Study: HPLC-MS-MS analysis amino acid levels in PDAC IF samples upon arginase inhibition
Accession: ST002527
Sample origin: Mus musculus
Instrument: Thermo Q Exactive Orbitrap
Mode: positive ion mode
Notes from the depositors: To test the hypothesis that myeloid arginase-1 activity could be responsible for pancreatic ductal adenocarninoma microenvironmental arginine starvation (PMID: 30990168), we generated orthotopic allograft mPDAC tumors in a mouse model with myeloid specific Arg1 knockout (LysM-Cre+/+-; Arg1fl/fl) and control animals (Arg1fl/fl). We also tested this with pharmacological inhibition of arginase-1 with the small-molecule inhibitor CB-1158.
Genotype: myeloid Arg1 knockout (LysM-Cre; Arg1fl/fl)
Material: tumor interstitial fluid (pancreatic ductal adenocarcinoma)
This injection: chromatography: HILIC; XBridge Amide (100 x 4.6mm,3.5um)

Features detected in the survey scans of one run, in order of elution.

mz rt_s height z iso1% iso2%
246.181 717 1.8e6 1 11 -
357.249 720 7.8e5 1 19 -
118.086 722 6.7e6 - - -
104.992 722 2.4e6 - - -
176.139 722 1.8e6 1 7 -
126.022 722 1.4e6 - - -
105.110 722 6.8e5 - - -
185.127 728 1.3e7 - - -
175.119 728 1.1e7 1 6 -
147.113 728 1.1e7 1 7 -
189.159 728 5.4e6 - - -
155.127 728 4.8e6 - - -
130.086 728 3.2e6 1 5 -
137.103 728 7.1e5 1 7 -
161.128 738 1.9e6 1 7 -
118.086 756 2.8e6 - - -
83.060 758 2.4e6 - - -
104.107 778 1.4e6 - - -
157.170 778 1.1e6 - - -
142.026 787 7.8e5 - - -
83.060 790 3.2e6 - - -
81.045 790 8.4e5 - - -
74.060 808 8.2e5 - - -
118.086 821 1.5e6 - - -
123.055 825 7.0e5 - - -
116.071 827 1.3e6 - - -
81.045 834 9.0e5 - - -
118.086 851 1.4e6 - - -
83.060 853 3.9e6 - - -
74.060 856 8.5e5 - - -
123.055 856 6.8e5 - - -
81.045 859 8.4e5 - - -
123.055 867 6.6e5 - - -
81.045 868 1.0e6 - - -
83.060 873 4.7e6 - - -
60.045 879 1.3e6 - - -
